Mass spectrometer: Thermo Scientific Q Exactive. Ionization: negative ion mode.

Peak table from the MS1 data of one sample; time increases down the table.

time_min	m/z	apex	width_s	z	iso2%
1.79	145.051	5.0e4	10	-	-
1.80	114.936	3.7e4	21	-	-
1.86	91.030	3.6e4	4	-	-
1.88	116.035	5.3e4	45	-	-
1.88	130.135	4.3e4	38	-	-
1.89	98.949	4.3e5	8	-	-
1.89	100.946	1.5e5	8	-	-
1.90	489.278	2.3e5	9	1	-
1.90	433.141	8.9e4	9	1	-
1.92	312.172	2.7e5	3	-	-
1.93	473.283	1.4e5	9	1	-
1.93	217.977	6.5e4	8	-	-
1.93	321.211	5.2e4	9	-	-
1.93	91.030	4.5e4	12	-	-
1.94	265.148	4.3e5	11	1	4
1.94	332.174	5.4e4	7	-	-
1.95	218.979	1.1e5	9	-	-
1.96	417.211	5.0e4	9	-	-
1.96	94.951	4.4e4	9	-	-
1.96	485.134	3.9e4	10	-	-
1.96	130.135	3.6e4	12	-	-
1.97	187.007	1.3e5	7	-	-
1.97	499.150	4.0e4	8	-	-
1.98	95.010	4.3e4	6	-	-
1.99	172.991	3.5e5	9	1	-
2.00	252.074	7.6e4	7	-	-
2.00	158.987	4.9e4	8	-	-
2.00	323.169	3.9e4	7	-	-
2.03	283.111	8.2e4	9	-	-
2.03	230.997	5.1e4	8	-	-
2.06	130.040	4.2e4	16	-	-
2.06	119.976	3.9e4	67	-	-
2.07	236.096	6.2e4	7	-	-
2.07	120.987	4.9e4	20	-	-
2.08	243.992	1.0e5	16	-	-
2.10	91.030	3.8e4	7	-	-
2.13	145.051	4.3e4	9	-	-
2.15	120.987	4.2e4	3	-	-
2.16	126.953	1.6e5	8	-	-
2.17	497.168	9.9e4	5	1	-
2.17	239.129	5.5e4	9	-	-
2.18	248.080	3.5e5	6	2	-
2.18	241.072	5.7e4	6	-	-
2.18	121.072	4.9e4	20	-	-
2.19	207.012	5.8e4	8	-	-
2.21	82.954	1.5e5	8	-	-
2.21	272.883	4.0e4	75	-	-
2.22	84.951	5.4e4	7	-	-
2.23	160.914	4.6e4	6	-	-
2.27	327.233	2.8e5	6	1	-
2.27	367.358	5.9e4	8	1	-
2.27	208.976	4.8e4	6	-	-
2.28	200.986	6.4e4	19	-	-
2.29	339.327	5.4e4	7	-	-
2.30	311.296	3.7e5	5	1	-
2.30	91.030	5.4e4	16	-	-
2.30	329.249	4.1e4	6	-	-
2.31	150.056	1.3e5	12	-	-
2.31	168.067	1.1e5	8	-	-
2.31	143.991	9.7e4	29	-	-
2.31	297.280	7.0e4	5	-	-
2.31	309.280	4.8e4	6	-	-
2.31	305.249	4.5e4	5	-	-
2.31	343.899	4.2e4	23	-	-
2.31	122.061	3.8e4	6	-	-
2.32	124.984	6.3e4	13	-	-
2.32	329.270	4.8e4	6	-	-
2.33	343.285	2.2e5	5	1	-
2.33	339.927	1.4e5	13	-	-
2.33	269.140	9.5e4	6	-	-
2.33	567.536	7.0e4	5	1	-
2.33	417.905	4.2e4	8	-	-
2.34	269.249	3.1e5	6	1	-
2.34	451.151	6.8e4	6	-	-
2.34	379.252	6.0e4	5	-	-
2.34	136.892	5.9e4	35	-	-
2.35	915.599	1.2e5	8	1	22
2.35	773.589	1.2e5	8	1	24
2.35	177.997	9.1e4	6	-	-
2.35	539.505	8.2e4	5	1	-
2.35	357.938	7.0e4	11	-	-
2.35	267.233	6.8e4	7	-	-
2.35	975.620	6.3e4	5	-	-
2.35	278.001	4.8e4	16	-	-
2.36	283.111	3.0e5	6	1	-
2.36	315.254	2.9e5	5	1	-
2.36	138.056	1.0e5	8	-	-
2.36	107.050	6.2e4	7	-	-
2.36	243.899	5.6e4	14	-	-
2.36	221.987	5.2e4	5	-	-
2.36	145.051	4.7e4	22	-	-
2.36	277.217	4.5e4	5	-	-
2.36	301.239	4.3e4	5	-	-
2.37	182.046	2.6e5	7	1	-
2.37	283.419	1.3e5	4	-	-
2.37	511.473	6.9e4	4	-	-
2.37	288.620	4.5e4	8	-	-
2.37	421.876	3.9e4	13	-	-
2.38	241.218	3.6e5	7	1	-
2.38	447.134	2.6e5	5	1	-
2.38	529.462	1.6e5	8	1	-
2.38	629.528	1.0e5	8	1	-
2.38	287.612	6.8e4	5	-	-
2.38	351.221	6.1e4	5	-	-
2.38	254.221	5.9e4	6	-	-
2.38	679.318	5.3e4	7	-	-
2.38	275.046	1.3e5	6	-	-
2.38	599.489	1.2e5	8	-	-
2.38	520.351	4.9e4	7	-	-
2.38	271.228	4.6e4	7	-	-
2.38	299.075	4.4e4	10	-	-
2.38	805.578	3.9e4	7	-	-
2.39	163.040	9.3e4	7	-	-
2.39	697.292	6.9e4	8	-	-
2.39	236.079	6.3e4	5	-	-
2.39	277.181	6.1e4	6	-	-
2.39	214.109	5.9e4	5	-	-
2.39	254.031	4.7e4	5	-	-
2.40	225.186	4.8e4	11	-	-
2.40	126.936	4.2e4	5	-	-
2.40	240.063	3.7e4	9	-	-
2.41	154.015	2.4e5	9	-	-
2.41	301.217	1.9e5	8	1	-
2.41	149.024	1.4e5	9	-	-
2.41	251.013	1.3e5	6	-	-
2.41	519.348	1.1e5	7	-	-
2.41	585.329	1.0e5	7	1	-
2.41	600.493	4.8e4	8	-	-
2.41	313.239	4.7e4	6	-	-
2.42	297.244	3.9e5	5	1	-
2.42	459.327	3.7e5	7	1	7
2.42	255.365	1.2e5	2	-	-
2.42	551.338	8.7e4	7	1	-
2.42	220.147	4.5e4	10	-	-
2.42	613.506	4.0e4	7	-	-
2.43	655.422	3.0e5	14	1	10
2.43	293.176	2.3e5	5	1	-
2.43	701.558	7.6e4	9	1	-
2.43	356.172	3.7e4	4	-	-
2.45	233.155	3.5e5	9	1	-
2.45	403.265	5.6e4	7	-	-
2.45	683.584	5.4e4	11	1	-
2.46	253.124	6.3e4	6	-	-
2.49	121.072	4.0e4	7	-	-
2.49	718.418	4.0e4	6	-	-
2.50	188.952	2.2e5	5	-	-
2.50	221.082	2.0e5	6	-	-
2.50	142.020	5.8e4	33	-	-
2.50	200.035	4.9e4	3	-	-
2.50	101.981	4.7e4	15	-	-
2.50	396.349	4.4e4	5	-	-
2.50	94.951	4.2e4	8	-	-
2.50	269.212	3.8e5	5	1	-
2.50	113.024	2.1e5	6	-	-
2.50	164.035	1.9e5	4	-	-
2.50	149.009	1.8e5	9	-	-
2.50	190.949	1.4e5	4	-	-
2.50	343.171	1.0e5	6	-	-
2.50	401.088	9.5e4	3	-	-
2.50	265.181	8.8e4	5	-	-
2.50	120.045	8.4e4	5	-	-
2.50	200.174	8.1e4	7	-	-
2.50	365.118	7.9e4	5	-	-
2.50	296.617	7.7e4	6	-	-
2.50	196.025	7.1e4	2	-	-
2.50	173.118	7.0e4	2	-	-
2.50	339.327	6.1e4	3	-	-
2.50	221.155	5.3e4	8	-	-
2.50	167.038	5.2e4	10	-	-
2.50	168.981	5.2e4	7	-	-
2.50	99.926	4.8e4	10	-	-
2.50	120.987	4.2e4	8	-	-
2.51	473.384	3.6e5	9	1	-
2.51	443.248	3.5e5	8	1	11
2.51	299.259	2.4e5	6	1	-
2.51	314.078	2.2e5	3	-	-
2.51	436.245	2.0e5	5	-	-
2.51	498.274	1.9e5	5	-	-
2.51	539.252	1.6e5	4	-	-
2.51	297.047	1.6e5	11	-	-
2.51	373.045	1.2e5	2	-	-
2.51	395.244	1.0e5	5	-	-
2.51	133.992	1.0e5	3	-	-
2.51	305.024	1.0e5	9	-	-
2.51	479.338	9.6e4	3	-	-
2.51	166.040	8.7e4	7	-	-
2.51	242.176	8.4e4	5	-	-
2.51	295.228	8.1e4	6	-	-
2.51	115.004	8.0e4	59	-	-
2.51	698.287	7.0e4	5	-	-
2.51	110.025	6.8e4	9	-	-
2.51	383.208	6.0e4	4	-	-
2.51	95.952	5.2e4	5	-	-
2.51	93.001	4.8e4	3	-	-
2.51	768.530	4.4e4	2	-	-
2.52	311.296	3.8e5	8	1	-
2.52	404.302	3.0e5	9	-	-
2.52	208.935	1.9e5	5	-	-
2.52	91.022	1.7e5	4	-	-
2.52	211.134	1.7e5	5	-	-
2.52	613.542	1.3e5	3	-	-
2.52	502.419	9.3e4	8	-	-
2.52	84.009	8.9e4	6	-	-
2.52	529.447	8.9e4	3	-	-
2.52	104.458	7.6e4	6	-	-
2.52	255.197	5.6e4	5	-	-
2.52	433.975	5.2e4	3	-	-
2.53	431.337	3.0e5	6	1	-
2.53	421.309	1.9e5	5	-	-
2.53	215.119	1.3e5	3	-	-
2.53	374.476	1.1e5	3	-	-
2.53	775.631	8.9e4	5	-	-
2.53	116.921	4.3e4	5	-	-
2.54	467.244	3.3e5	6	1	-
2.54	457.226	2.4e5	7	-	-
2.54	179.035	2.2e5	5	-	-
2.54	400.306	2.0e5	8	-	-
2.54	78.896	1.8e5	2	-	-
2.54	254.882	1.7e5	3	-	-
2.54	792.574	1.6e5	3	1	-
2.54	448.328	1.3e5	4	-	-
2.54	210.932	1.2e5	4	-	-
2.55	501.416	2.4e5	6	-	-
2.55	96.960	2.0e5	12	-	-
2.55	224.028	2.0e5	6	-	-
2.55	312.172	1.5e5	4	-	-
2.55	434.554	7.3e4	3	-	-
2.56	240.059	2.2e5	6	-	-
2.56	715.610	2.1e5	4	-	-
2.56	722.599	1.8e5	4	-	-
2.56	293.179	1.5e5	6	-	-
2.56	225.025	1.2e5	7	-	-
2.56	423.306	6.4e4	3	-	-
2.57	401.291	4.1e5	8	-	-
2.57	687.578	3.6e5	7	1	-
2.57	265.148	3.6e5	19	-	-
2.57	255.103	3.2e5	3	-	-
2.57	747.599	1.6e5	5	-	-
2.57	374.013	1.2e5	5	-	-
2.57	218.896	9.2e4	6	-	-
2.57	791.552	7.4e4	8	-	-
2.58	165.894	4.3e5	6	-	-
2.58	372.275	3.0e5	7	1	-
2.58	496.239	1.7e5	7	-	-
2.58	119.947	1.5e5	4	-	-
2.58	253.145	9.3e4	8	-	-
2.59	694.568	4.3e5	5	-	-
2.59	429.195	4.3e5	8	1	-
2.59	666.536	3.9e5	6	-	-
2.59	100.737	3.1e5	8	-	-
2.59	182.825	2.4e5	6	-	-
2.59	412.219	2.2e5	6	-	-
2.59	271.228	1.5e5	6	-	-
2.59	487.400	1.5e5	11	-	-
2.59	184.823	1.4e5	4	-	-
2.59	180.827	1.4e5	4	-	-
2.59	672.139	6.3e4	5	-	-
2.59	100.856	5.6e4	8	-	-
2.59	112.972	4.7e4	8	-	-
2.60	163.896	3.9e5	7	-	-
2.60	373.260	3.3e5	7	-	-
2.60	283.417	2.9e5	6	-	-
2.60	659.547	2.8e5	6	1	-
2.60	417.223	2.1e5	9	-	-
2.60	361.065	2.0e5	4	-	-
2.60	669.164	1.7e5	4	-	-
2.60	97.450	1.6e5	6	-	-
2.60	415.307	1.3e5	10	-	-
2.60	100.869	7.1e4	7	-	-
2.60	719.569	5.3e4	6	-	-
2.60	94.083	5.2e4	7	-	-
2.61	333.091	2.9e5	6	-	-
2.61	80.940	2.5e5	8	-	-
2.61	164.035	2.1e5	11	-	-
2.61	371.281	1.5e5	6	-	-
2.61	166.984	1.4e5	3	-	-
2.61	249.052	4.2e4	6	-	-
2.62	214.108	2.7e5	5	-	-
2.62	389.207	2.5e5	8	-	-
2.62	269.249	2.2e5	8	-	-
2.62	192.049	2.1e5	4	-	-
2.62	407.257	1.3e5	5	-	-
2.62	92.051	1.2e5	4	-	-
2.62	453.204	1.2e5	5	-	-
2.62	451.306	1.1e5	3	-	-
2.62	309.175	1.1e5	16	-	-
2.62	144.975	4.6e4	13	-	-
2.63	106.041	4.2e5	3	-	-
2.63	297.244	3.5e5	6	-	-
2.63	470.243	2.4e5	12	-	-
2.64	413.197	2.5e5	5	-	-
2.64	377.281	2.0e5	8	-	-
2.64	150.002	1.6e5	22	-	-
2.64	158.127	1.3e5	15	-	-
2.64	100.986	1.1e5	8	-	-
2.64	110.958	8.7e4	27	-	-
2.65	461.348	1.9e5	5	-	-
2.65	347.244	1.6e5	3	-	-
2.65	267.091	1.2e5	8	-	-
2.65	279.124	1.2e5	7	-	-
2.65	512.268	1.1e5	4	-	-
2.65	228.205	9.8e4	6	-	-
2.65	95.976	8.4e4	11	-	-
2.65	333.229	1.9e5	6	1	-
2.65	118.030	1.7e5	7	-	-
2.65	487.173	1.5e5	4	-	-
2.65	373.046	1.5e5	6	-	-
2.65	443.223	1.2e5	6	-	-
2.65	132.045	9.7e4	7	-	-
2.65	585.510	9.6e4	2	-	-
2.65	156.103	9.4e4	8	-	-
2.65	353.200	7.9e4	7	-	-
2.65	223.134	7.5e4	8	-	-
2.65	210.932	6.2e4	10	-	-
2.65	361.479	5.7e4	5	-	-
2.66	163.076	3.8e5	5	1	-
2.66	511.220	2.5e5	9	-	-
2.66	421.227	2.3e5	14	1	-
2.66	132.082	1.9e5	5	-	-
2.66	145.087	1.7e5	5	-	-
2.66	403.270	1.6e5	6	-	-
2.66	489.171	1.2e5	6	-	-
2.66	199.134	8.1e4	11	-	-
2.66	471.246	7.7e4	4	-	-
2.66	227.104	7.7e4	3	-	-
2.66	655.552	7.6e4	3	-	-
2.66	215.015	7.3e4	10	-	-
2.66	180.030	7.3e4	15	-	-
2.66	340.203	6.8e4	11	-	-
2.66	627.521	6.5e4	10	-	-
2.66	266.078	5.5e4	13	-	-
2.66	257.237	5.2e4	9	-	-
2.67	445.199	2.6e5	5	1	-
2.67	299.259	1.3e5	7	-	-
2.67	203.083	1.2e5	6	-	-
2.67	373.296	1.0e5	5	-	-
2.67	134.025	9.9e4	6	-	-
2.67	114.936	9.3e4	5	-	-
2.67	149.061	9.1e4	6	-	-
2.67	298.157	6.8e4	7	-	-
2.67	349.202	6.3e4	3	-	-
2.67	639.501	5.8e4	3	-	-
2.67	266.151	5.6e4	10	-	-
2.67	176.072	5.3e4	9	-	-
2.67	142.996	5.1e4	11	-	-
2.67	142.051	5.0e4	40	-	-
2.67	157.051	4.7e4	3	-	-
2.67	361.042	4.0e4	4	-	-
2.68	213.150	1.6e5	3	-	-
2.68	103.040	1.5e5	51	-	-
2.68	436.245	1.1e5	6	-	-
2.68	191.108	8.7e4	19	-	-
2.68	436.291	8.3e4	5	-	-
2.68	113.061	8.0e4	134	-	-
2.68	185.118	7.8e4	17	-	-
2.68	239.129	7.6e4	5	-	-
2.68	156.998	7.1e4	16	-	-
2.68	455.220	6.6e4	4	-	-
2.68	116.035	6.5e4	6	-	-
2.68	148.040	6.3e4	20	-	-
2.68	224.056	6.0e4	6	-	-
2.68	448.174	5.9e4	5	-	-
2.68	92.975	5.3e4	20	-	-
2.68	212.129	5.0e4	5	-	-
2.68	110.036	4.5e4	15	-	-
2.68	467.102	4.4e4	3	-	-
2.68	160.954	3.9e4	19	-	-
2.69	130.944	1.9e5	6	-	-
2.69	151.040	1.8e5	39	-	-
2.69	114.936	1.3e5	4	-	-
2.69	100.934	1.2e5	6	-	-
2.69	115.007	1.1e5	21	-	-
2.69	309.101	1.0e5	5	-	-
2.69	138.056	9.3e4	14	-	-
2.69	165.056	9.1e4	7	-	-
2.69	99.926	9.1e4	7	-	-
2.69	119.035	9.1e4	50	-	-
2.69	196.025	6.7e4	7	-	-
2.69	510.224	5.6e4	4	-	-
2.69	116.934	5.4e4	6	-	-
2.69	141.056	5.0e4	43	-	-
2.69	155.947	4.8e4	16	-	-
2.69	313.239	4.5e4	5	-	-
2.70	200.093	1.1e5	6	-	-
2.70	116.921	6.4e4	5	-	-
2.70	215.010	6.0e4	50	-	-
2.70	74.024	5.9e4	3	-	-
2.70	110.025	5.8e4	43	-	-
2.70	181.992	5.6e4	6	-	-
2.70	105.979	5.4e4	6	-	-
2.70	199.098	5.1e4	31	-	-
2.70	144.067	4.7e4	15	-	-
2.70	167.108	4.6e4	9	-	-
2.70	132.923	4.6e4	8	-	-
2.70	279.164	4.6e4	9	-	-
2.71	144.111	1.3e5	49	-	-
2.71	149.024	7.7e4	30	-	-
2.71	99.045	7.4e4	40	-	-
2.71	127.004	6.1e4	6	-	-
2.71	87.003	6.1e4	15	-	-
